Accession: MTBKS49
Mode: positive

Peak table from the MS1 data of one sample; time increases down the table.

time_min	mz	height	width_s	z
5.16	729.283	4.3e1	3	-
5.18	250.986	5.2e1	4	-
5.18	734.303	5.2e1	5	-
5.18	589.273	5.1e1	4	-
5.22	177.056	5.7e1	7	-
5.23	617.268	6.5e1	4	1
5.24	617.255	5.9e1	5	-
5.25	593.085	7.7e1	3	-
5.25	496.137	6.4e1	4	-
5.26	488.134	8.6e1	4	-
5.26	783.309	5.7e1	5	-
5.26	639.093	5.6e1	3	-
5.26	385.132	4.9e1	4	-
5.27	140.998	6.9e1	4	-
5.28	427.058	1.3e2	3	-
5.28	283.014	6.0e1	4	-
5.29	393.113	6.7e1	2	-
5.29	429.053	5.9e1	3	-
5.29	231.053	5.0e1	4	-
5.29	823.355	1.3e2	2	-
5.29	700.274	1.1e2	2	1
5.30	839.338	1.7e2	4	1
5.30	665.287	1.1e2	4	1
5.30	178.994	5.3e1	3	-
5.31	177.059	4.8e1	8	-
5.32	147.935	6.5e1	14	-
5.35	502.176	6.0e1	3	-
5.35	357.048	4.4e1	4	-
5.36	465.100	2.1e2	3	-
5.36	466.096	5.5e1	4	-
5.36	592.177	5.4e1	4	-
5.37	207.068	8.1e1	5	-
5.37	443.057	5.7e1	5	-
5.38	159.067	1.7e2	3	-
5.39	184.987	1.5e2	441	-
5.39	736.317	1.4e2	4	1
5.39	477.640	4.5e1	4	-
5.40	692.321	1.0e2	3	1
5.40	140.998	6.3e1	5	-
5.41	175.150	5.9e1	3	-
5.41	868.359	4.8e1	5	-
5.41	142.991	4.7e1	20	-
5.45	145.956	1.1e2	33	-
5.45	154.968	8.0e1	171	-
5.45	225.150	6.6e1	3	-
5.46	207.142	1.1e2	4	-
5.47	432.107	8.2e1	3	-
5.48	287.056	1.3e2	4	-
5.48	335.162	6.3e1	3	-
5.48	182.083	4.5e1	4	-
5.49	186.983	6.3e1	7	-
5.49	133.977	5.2e1	25	-
5.50	141.964	8.4e1	4	-
5.51	725.297	1.6e2	4	-
5.51	130.066	9.1e1	3	-
5.51	750.262	5.9e1	3	-
5.51	146.066	4.7e1	34	-
5.52	736.281	1.4e2	4	-
5.52	390.604	1.3e2	4	2
5.52	754.294	1.3e2	4	1
5.52	738.292	8.8e1	3	-
5.52	388.604	6.0e1	5	-
5.52	718.263	5.4e1	4	-
5.52	728.302	4.3e1	4	-
5.53	745.288	6.1e1	4	1
5.53	816.196	4.5e1	2	-
5.54	317.065	1.0e2	3	-
5.54	209.154	5.2e1	4	-
5.54	726.308	4.6e1	4	-
5.54	793.329	4.3e1	5	-
5.57	633.265	6.8e1	4	1
5.60	146.064	4.5e1	18	-
5.61	186.974	9.2e1	4	-
5.61	147.933	6.6e1	3	-
5.61	731.374	4.4e1	8	-
5.63	224.109	1.2e2	4	-
5.63	139.989	7.0e1	30	-
5.63	114.960	5.6e1	41	-
5.64	203.130	1.9e2	3	-
5.64	304.053	1.0e2	3	-
5.64	141.959	8.7e1	20	-
5.64	204.125	8.3e1	3	-
5.64	229.144	5.3e1	4	-
5.64	306.047	5.0e1	2	-
5.65	207.160	6.5e1	5	-
5.67	633.264	1.0e2	4	1
5.67	621.303	9.0e1	3	-
5.67	637.294	5.7e1	5	-
5.67	482.225	5.7e1	4	-
5.67	587.291	5.2e1	4	-
5.68	526.222	1.4e2	3	1
5.68	513.130	8.9e1	3	-
5.68	515.131	4.4e1	4	-
5.69	207.065	1.2e2	3	-
5.69	443.053	8.4e1	3	-
5.69	482.232	5.6e1	4	-
5.69	351.111	5.5e1	4	-
5.69	133.979	5.4e1	10	-
5.70	457.207	2.1e2	4	1
5.70	209.155	1.0e2	3	-
5.70	615.167	9.4e1	4	-
5.71	178.993	5.3e1	30	-
5.72	809.331	1.9e2	3	1
5.72	747.330	4.4e1	3	-
5.74	140.954	1.0e2	56	-
5.77	186.976	9.1e1	4	-
5.78	735.306	1.0e2	5	-
5.78	439.198	1.6e2	3	-
5.78	191.145	1.3e2	4	1
5.78	513.130	1.0e2	3	1
5.78	421.186	5.6e1	3	-
5.79	545.269	1.0e2	6	-
5.79	171.153	6.8e1	4	-
5.80	171.150	6.8e1	5	-
5.82	677.298	5.2e1	5	-
5.82	707.302	4.7e1	6	-
5.83	161.097	7.4e1	3	-
5.83	128.054	5.4e1	3	-
5.83	646.283	4.7e1	4	-
5.83	142.990	4.4e1	4	-
5.83	241.200	7.5e1	4	-
5.85	585.275	1.5e2	4	-
5.85	663.271	9.7e1	6	1
5.85	211.173	5.3e1	4	-
5.85	528.207	5.0e1	3	-
5.85	680.266	4.9e1	4	-
5.86	540.208	6.5e1	6	-
5.87	828.215	1.3e2	8	-
5.87	789.241	9.6e1	7	-
5.87	858.210	6.5e1	6	-
5.87	1478.627	4.9e1	5	-
5.87	792.732	4.8e1	4	-
5.88	395.609	2.2e2	5	2
5.88	762.766	2.0e2	4	-
5.88	1525.543	1.9e2	3	1
5.88	792.234	1.7e2	5	1
5.88	864.197	1.2e2	5	1
5.88	862.198	1.1e2	5	-
5.88	600.221	1.0e2	4	-
5.88	840.234	1.0e2	3	1
5.88	861.197	1.0e2	6	-
5.88	863.202	1.0e2	4	-
5.88	719.275	9.0e1	4	-
5.88	769.773	8.7e1	4	1
5.88	1130.919	8.3e1	3	2
5.88	790.249	7.9e1	5	-
5.88	760.767	7.6e1	4	2
5.88	393.112	7.0e1	6	2
5.88	832.223	6.9e1	4	1
5.88	1510.578	6.6e1	2	1
5.88	878.233	6.4e1	3	-
5.88	860.198	6.1e1	5	-
5.88	836.235	5.9e1	5	-
5.88	1520.566	5.8e1	3	-
5.88	724.292	5.6e1	5	-
5.88	835.248	5.6e1	4	-
5.88	826.725	5.6e1	3	2
5.88	399.611	5.5e1	5	-
5.88	771.759	5.5e1	4	2
5.88	1505.609	5.3e1	3	-
5.88	1563.538	5.1e1	4	1
5.88	773.267	4.5e1	7	-
5.89	737.713	1.9e2	5	-
5.89	740.676	1.8e2	5	-
5.89	770.292	1.7e2	5	-
5.89	838.248	1.6e2	7	1
5.89	1469.611	1.6e2	4	1
5.89	647.272	1.2e2	4	1
5.89	395.109	1.2e2	7	-
5.89	718.272	1.1e2	6	-
5.89	831.234	1.1e2	3	-
5.89	1531.540	1.0e2	4	1
5.89	1524.530	9.2e1	4	-
5.89	716.259	8.7e1	5	-
5.89	791.234	8.5e1	5	2
5.89	844.213	7.6e1	5	-
5.89	877.240	7.0e1	5	-
5.89	597.182	4.5e1	5	-
5.89	1441.612	1.8e2	3	1
5.89	1499.563	1.6e2	3	2
5.89	702.276	1.5e2	6	-
5.89	756.292	1.1e2	6	1
5.89	1477.632	8.5e1	4	-
5.89	829.223	7.1e1	7	-
5.89	754.293	6.6e1	6	-
5.89	849.243	6.3e1	4	1
5.89	1116.917	5.5e1	3	1
5.89	1486.603	5.4e1	2	-
5.89	730.263	5.1e1	6	-
5.89	807.285	4.9e1	5	-
5.90	720.280	1.4e2	7	1
5.90	722.299	1.3e2	7	1
5.90	631.281	1.2e2	6	-
5.90	1497.554	1.1e2	3	1
5.90	750.768	1.1e2	4	-
5.90	830.222	9.1e1	7	-
5.90	703.270	7.7e1	5	-
5.90	826.215	7.6e1	5	-
5.90	734.766	6.4e1	3	-
5.90	601.273	4.5e1	4	-
